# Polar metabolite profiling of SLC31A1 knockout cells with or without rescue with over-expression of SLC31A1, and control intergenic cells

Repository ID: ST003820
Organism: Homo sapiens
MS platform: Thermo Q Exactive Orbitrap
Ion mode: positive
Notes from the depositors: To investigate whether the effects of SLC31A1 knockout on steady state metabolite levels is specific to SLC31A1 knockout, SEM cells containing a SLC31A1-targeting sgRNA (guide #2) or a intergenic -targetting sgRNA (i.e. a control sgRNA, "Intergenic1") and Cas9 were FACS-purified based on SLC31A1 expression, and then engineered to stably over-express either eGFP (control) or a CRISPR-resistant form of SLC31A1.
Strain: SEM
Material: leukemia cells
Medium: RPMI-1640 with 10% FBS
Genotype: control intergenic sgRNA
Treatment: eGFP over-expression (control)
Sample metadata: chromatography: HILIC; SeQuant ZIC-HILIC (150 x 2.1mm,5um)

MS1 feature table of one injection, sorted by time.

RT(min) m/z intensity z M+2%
17.60 147.162 2.9e5 - -
17.60 250.051 2.7e5 - -
17.63 130.958 1.4e6 - -
17.63 194.115 1.3e6 - -
17.63 204.226 1.4e5 - -
17.66 180.964 4.8e5 - -
17.66 250.891 3.0e5 - -
17.66 186.944 2.7e5 - -
17.68 112.112 1.2e6 - -
17.68 140.971 5.5e5 - -
17.68 356.856 2.0e5 - -
17.68 292.908 1.9e5 - -
17.71 286.928 4.0e5 - -
17.71 252.025 3.0e5 - -
17.71 378.879 1.8e5 - -
17.71 352.900 1.8e5 - -
17.71 396.848 1.7e5 - -
17.74 128.914 1.1e6 - -
17.74 128.994 8.4e5 - -
17.74 166.975 6.2e5 - -
17.74 140.068 2.5e5 - -
17.74 209.126 2.3e5 - -
17.74 256.058 2.1e5 - -
17.74 236.073 1.7e5 - -
17.74 202.934 1.7e5 - -
17.76 140.959 4.3e5 - -
17.76 296.051 2.7e5 - -
17.76 319.895 2.6e5 - -
17.76 234.821 2.5e5 - -
17.79 128.945 8.2e5 - -
17.79 721.778 7.7e5 - -
17.79 104.008 5.6e5 - -
17.79 572.805 5.1e5 - -
17.79 210.942 3.9e5 - -
17.79 316.921 3.6e5 - -
17.79 332.869 3.4e5 - -
17.79 921.712 3.2e5 - -
17.79 895.785 2.7e5 - -
17.79 128.977 2.4e5 - -
17.81 716.830 2.3e6 1 -
17.81 760.794 2.3e6 - -
17.81 800.812 1.5e6 - -
17.81 234.905 1.1e6 - -
17.81 771.785 1.1e6 - -
17.81 950.740 1.0e6 - -
17.81 234.908 1.0e6 - -
17.81 824.767 9.9e5 - -
17.81 718.802 9.7e5 - -
17.81 656.802 9.2e5 - -
17.81 274.935 7.9e5 - -
17.81 292.876 5.9e5 - -
17.81 811.803 5.4e5 - -
17.81 817.721 5.4e5 - -
17.81 665.820 5.2e5 - -
17.81 358.918 5.1e5 - -
17.81 106.989 3.9e5 - -
17.81 106.971 3.8e5 - -
17.81 70.754 3.1e5 - -
17.81 838.231 2.8e5 - -
17.81 413.266 2.8e5 - -
17.81 398.841 2.6e5 - -
17.81 84.963 2.6e5 - -
17.81 956.689 2.1e5 - -
17.84 844.775 2.0e6 - -
17.84 870.703 2.0e6 - -
17.84 128.947 1.7e6 - -
17.84 212.033 1.7e6 - -
17.84 274.894 1.2e6 - -
17.84 128.915 1.2e6 - -
17.84 822.743 1.1e6 - -
17.84 541.819 1.0e6 - -
17.84 990.759 1.0e6 - -
17.84 740.785 1.0e6 - -
17.84 169.980 1.0e6 - -
17.84 815.748 9.5e5 - -
17.84 274.898 8.9e5 - -
17.84 855.767 8.8e5 - -
17.84 968.777 8.8e5 - -
17.84 610.865 8.7e5 - -
17.84 711.756 8.0e5 - -
17.84 780.803 7.9e5 - -
17.84 709.784 7.8e5 - -
17.84 837.728 7.8e5 - -
17.84 889.746 7.3e5 - -
17.84 864.785 7.1e5 - -
17.84 340.860 6.9e5 - -
17.84 846.748 6.8e5 - -
17.84 292.921 6.1e5 - -
17.84 868.731 5.8e5 - -
17.84 603.820 5.8e5 - -
17.84 766.744 4.4e5 - -
17.84 743.760 4.4e5 - -
17.84 186.956 3.9e5 - -
17.84 73.196 3.8e5 - -
17.84 959.758 3.7e5 - -
17.84 423.880 3.6e5 - -
17.84 242.284 3.4e5 - -
17.84 890.708 3.1e5 - -
17.84 857.738 3.1e5 - -
17.84 685.829 2.8e5 - -
